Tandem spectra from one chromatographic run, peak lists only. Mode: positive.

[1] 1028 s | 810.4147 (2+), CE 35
1222.5078,10
1221.4692,13
1166.5635,6
1165.4465,17
1164.4712,29
1066.4518,8
1065.4905,12
994.4717,7
793.6739,10
792.7885,5
788.6173,19
787.8527,18
737.0311,86
736.3632,100
728.6247,4
727.6793,9
722.6492,21
680.5386,51
679.7800,52
666.6207,14
665.8237,13
308.1996,5

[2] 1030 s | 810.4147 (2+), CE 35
1222.5774,5
1221.5168,11
1166.5181,4
1165.5881,11
1164.5464,20
1066.4539,4
1065.4077,10
994.3856,5
794.0489,3
793.2574,6
788.4916,7
787.8655,10
737.4411,17
736.5767,100
727.9131,7
723.0727,8
722.4020,8
680.5524,26
679.7734,33
666.5387,11
665.8847,9
308.2075,2

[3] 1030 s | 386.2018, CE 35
367.2327,3
332.6881,6
295.1098,100
276.8290,13
258.9681,53
254.1118,3
241.0483,6
236.8629,56
235.9144,4
223.0107,2
216.9416,7
206.8785,3
162.9098,23
145.0035,10
127.0405,4

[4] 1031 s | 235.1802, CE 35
87.0673,4
86.0587,100

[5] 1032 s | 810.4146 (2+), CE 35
1222.5460,6
1221.4811,10
1166.6016,4
1165.5278,11
1164.4767,21
1066.4441,5
1065.4479,9
994.3681,4
793.9507,4
793.3398,5
788.6503,8
787.8666,12
737.4512,17
736.5418,100
727.6789,7
723.0586,9
722.3671,9
680.4767,33
679.7795,33
666.5413,8
665.8994,8
308.2065,3

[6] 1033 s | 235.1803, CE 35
87.0754,6
86.0398,100

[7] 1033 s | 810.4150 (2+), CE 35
1222.4949,7
1221.4631,8
1166.5526,4
1165.5100,11
1164.4886,21
1066.5587,4
1065.5227,10
994.4035,4
793.4565,11
788.6747,10
787.8045,11
737.4706,15
736.5040,100
727.6830,5
723.0221,9
722.3484,7
680.5140,27
679.8753,37
666.1359,15
657.4704,3
421.2048,2
308.2489,3

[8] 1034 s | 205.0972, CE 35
188.0689,100

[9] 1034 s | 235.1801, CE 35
87.0482,6
86.0632,100

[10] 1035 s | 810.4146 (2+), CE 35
1222.4994,3
1221.5039,10
1165.5647,6
1164.5374,23
1066.4475,3
1065.4507,10
994.3193,5
801.7088,6
793.4666,5
792.7612,4
788.0319,16
736.4558,100
727.6623,4
723.0788,4
722.3421,10
679.9765,48
666.0236,14
439.2637,2
308.2848,3

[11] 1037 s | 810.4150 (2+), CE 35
1358.6465,2
1222.6921,4
1221.5867,14
1165.6451,7
1164.5095,26
1066.5634,2
1065.4269,10
994.3997,5
801.6860,7
793.5491,7
792.8127,4
788.0222,19
736.4417,100
727.6736,5
722.5859,13
680.4153,11
679.7681,44
666.4658,4
665.8299,11
439.1393,3
308.2172,3

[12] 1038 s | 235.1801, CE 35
87.1088,5
86.0693,100

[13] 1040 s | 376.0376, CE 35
307.9378,100

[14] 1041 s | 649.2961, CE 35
205.1470,100
188.0460,36

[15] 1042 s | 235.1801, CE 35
87.1293,4
86.0242,100

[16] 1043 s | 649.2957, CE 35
631.0438,3
600.7739,9
325.6682,2
205.1014,100
188.1901,42

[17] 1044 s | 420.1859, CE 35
401.6568,8
358.2991,3
268.8218,79
268.0388,100
266.9118,21
239.7701,14
107.0930,11

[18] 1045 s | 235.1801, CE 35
87.1252,6
86.0645,100

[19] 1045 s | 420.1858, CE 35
410.6899,6
408.0801,18
403.0651,6
402.1768,20
401.0553,2
400.1241,3
367.7893,3
357.2337,4
314.0333,2
296.7087,2
287.2844,3
285.9551,13
284.8166,6
264.2076,6
258.1967,4
240.9283,100
240.1371,90
239.1997,18
221.1044,5
147.0842,2
107.0522,51

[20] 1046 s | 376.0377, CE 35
307.9558,100

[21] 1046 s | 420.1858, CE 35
408.2108,16
404.1307,3
403.2883,8
402.4627,42
398.2172,16
386.0332,5
352.6515,12
332.2176,7
314.1060,9
297.2090,4
296.3429,5
285.7439,12
274.1374,5
267.9976,100
263.0702,10
251.0971,5
238.3015,19
221.2296,4
205.1857,5
183.1578,10
136.8910,9
107.0753,47

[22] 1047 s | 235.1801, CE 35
87.1365,5
86.0589,100

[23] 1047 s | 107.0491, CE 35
89.0147,41
88.0229,45
79.1089,100
77.0017,21
59.9218,8

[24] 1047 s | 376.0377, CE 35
307.9329,100

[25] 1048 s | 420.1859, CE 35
408.1244,3
402.3441,31
401.0274,9
400.2438,3
388.2695,3
269.3199,5
266.2324,24
265.2038,19
240.7491,100
240.1274,59
239.0897,14
236.2995,2
221.1258,2
107.0855,22

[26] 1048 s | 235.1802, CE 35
87.1292,6
86.0641,100

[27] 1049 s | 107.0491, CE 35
93.0558,14
89.1140,60
88.0377,100
78.8840,83
62.9242,10
60.0641,78

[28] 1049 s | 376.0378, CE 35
307.9538,100

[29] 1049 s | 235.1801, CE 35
87.0680,5
86.0574,100

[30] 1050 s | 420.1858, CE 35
407.9298,2
404.4184,2
402.2398,7
374.4220,3
357.1756,3
285.8652,3
285.2361,3
268.0156,100
266.9252,30
263.9824,2
239.7455,17
107.0228,11

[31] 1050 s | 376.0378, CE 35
308.9069,7
307.9370,100

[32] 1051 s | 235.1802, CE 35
87.1476,6
86.0858,100

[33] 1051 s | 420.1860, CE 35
410.7663,31
409.1214,25
401.8401,17
400.9735,42
396.4130,15
395.7464,21
385.2547,10
376.1812,16
373.0740,10
366.9254,14
359.7934,12
358.6646,13
357.3000,38
356.3998,16
352.1562,22
313.9563,11
285.8201,28
274.8568,28
258.7974,17
257.2979,16
230.0827,12
107.1025,100

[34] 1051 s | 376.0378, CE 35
308.9630,5
307.9285,100

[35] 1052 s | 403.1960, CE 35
384.8219,10
240.9144,59
240.2218,13
223.0503,100
205.1212,40
187.1913,3
159.1942,2
121.0685,5

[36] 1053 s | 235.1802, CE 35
87.0660,5
86.0589,100

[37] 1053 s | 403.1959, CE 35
384.7813,10
240.9702,58
240.2982,14
223.0281,100
205.1089,39
193.1669,2
187.1958,2
159.1715,2
121.0273,4

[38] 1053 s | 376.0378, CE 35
309.0034,8
307.9498,100

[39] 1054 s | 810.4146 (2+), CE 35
1358.5505,2
1222.4890,3
1221.5161,13
1165.5378,7
1164.5377,29
1066.3872,3
1065.4399,12
994.4306,7
802.0075,3
801.3234,5
793.5316,6
792.8837,6
788.0477,15
736.5054,100
735.8936,11
727.8773,5
722.9914,3
722.3235,12
680.4216,14
679.7838,43
666.0201,15
308.1923,3

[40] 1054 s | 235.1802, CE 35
87.0548,5
86.0746,100

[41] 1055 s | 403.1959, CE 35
384.7406,9
240.8190,65
222.9231,100
205.1145,38
193.1204,3
187.1310,3
159.1826,2

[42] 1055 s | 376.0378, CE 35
308.9409,7
307.9414,100

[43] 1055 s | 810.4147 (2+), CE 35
1222.5403,4
1221.4929,12
1165.5956,7
1164.4905,22
1066.5295,3
1065.4709,10
994.4268,7
801.6427,8
793.5010,7
792.8116,4
787.9978,16
736.4964,100
727.9177,3
727.2545,2
722.9916,3
722.3715,10
679.9394,50
666.4781,4
665.8543,13
538.3919,3
456.1875,2
308.1692,3

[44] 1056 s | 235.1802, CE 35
87.1703,5
86.0501,100

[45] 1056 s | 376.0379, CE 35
309.0494,8
307.9644,100

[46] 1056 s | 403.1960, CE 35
384.9436,7
384.2245,2
240.9015,50
240.2802,12
222.9933,100
205.1572,38
193.1157,3
187.1643,2
159.1179,2
121.1345,4

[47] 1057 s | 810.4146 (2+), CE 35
1358.6187,3
1222.6776,4
1221.5259,10
1165.6716,5
1164.5477,23
1163.9368,2
1066.5664,3
1065.4347,10
994.4168,5
801.6547,8
793.5849,6
792.8095,4
788.4895,5
787.8360,13
780.4017,2
736.4403,100
727.6303,5
722.5471,18
679.9503,51
666.4257,4
665.8233,10
308.2062,2

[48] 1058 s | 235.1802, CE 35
87.0994,5
86.0473,100

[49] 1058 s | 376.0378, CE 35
308.9580,3
307.9936,100

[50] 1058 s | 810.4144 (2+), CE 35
1222.4980,11
1221.5582,12
1166.5547,7
1165.5183,16
1164.4957,31
1066.5220,8
1065.3737,13
994.5565,7
794.0280,6
793.1586,14
788.5865,16
787.8447,15
737.0217,72
736.3743,100
728.1928,5
727.5443,6
722.6180,24
681.0898,13
680.0490,91
666.8740,6
666.0239,22
308.2505,5

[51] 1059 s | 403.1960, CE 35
390.9793,4
388.0416,5
385.2285,22
384.4276,7
368.1816,3
367.4200,4
365.2159,3
343.0724,8
341.1402,50
335.8339,3
333.0740,9
313.3906,4
279.2313,5
271.2079,5
259.1202,3
241.0820,41
222.8778,100
205.0809,47
187.0647,3
165.1827,4
159.0507,5
121.0957,9

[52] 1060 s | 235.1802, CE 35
86.0556,100

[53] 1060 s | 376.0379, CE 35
308.9907,7
307.9152,100

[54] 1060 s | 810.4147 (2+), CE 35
1222.5201,6
1221.4822,8
1166.6243,4
1165.5596,11
1164.4189,19
1066.4128,4
1065.4021,11
994.3732,4
793.3246,8
789.0007,4
788.1010,18
736.7787,100
736.1298,20
727.9009,4
723.0746,9
722.4261,8
680.6136,30
679.8155,42
666.9371,2
666.0603,14
456.1823,2
308.1201,3

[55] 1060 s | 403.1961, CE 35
394.3937,4
389.3294,3
387.9659,4
385.1175,38
384.4067,11
359.4406,7
357.3347,8
343.2103,7
341.8442,5
341.0472,100
335.2159,5
333.2518,23
323.3823,4
312.9705,7
301.1988,4
283.2724,3
279.0582,28
271.1189,13
259.1062,6
222.9611,58
205.0941,27
201.1119,5

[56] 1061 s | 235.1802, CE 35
86.0887,100

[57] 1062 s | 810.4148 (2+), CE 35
1222.5698,7
1221.5518,14
1166.4792,4
1165.5354,17
1164.5491,29
1066.4559,6
1065.4661,15
994.3734,6
793.6041,11
792.8049,5
788.5725,14
787.8548,17
737.0789,71
736.3177,100
727.7597,9
723.0994,13
722.3143,9
680.5557,39
679.8282,53
666.6029,12
665.9398,15
308.2133,4

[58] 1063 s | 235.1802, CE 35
87.0537,5
86.0220,100

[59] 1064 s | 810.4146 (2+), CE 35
1222.5723,8
1221.5283,16
1166.5288,6
1165.4531,18
1164.4750,36
1066.4438,9
1065.5132,12
995.3430,5
994.4581,8
793.9436,5
793.2322,14
788.5954,15
787.8276,18
737.0703,87
736.3516,100
728.5274,5
727.6110,8
722.6260,22
680.9881,15
680.0425,93
666.1321,27
308.2635,5

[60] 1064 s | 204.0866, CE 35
185.9686,100
180.9488,5
168.0251,4
163.0173,12
158.0444,56
139.1232,2
138.0833,5
126.0261,2

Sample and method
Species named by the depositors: Cucurbita maxima
Acquired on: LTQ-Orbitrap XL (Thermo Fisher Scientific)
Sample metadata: tissue: fruit; isolate: KDRI2022_SE67_CM0001; organism: Cucurbita maxima; treatment: raw
Study: LC-MS analysis of boiled squash
Repository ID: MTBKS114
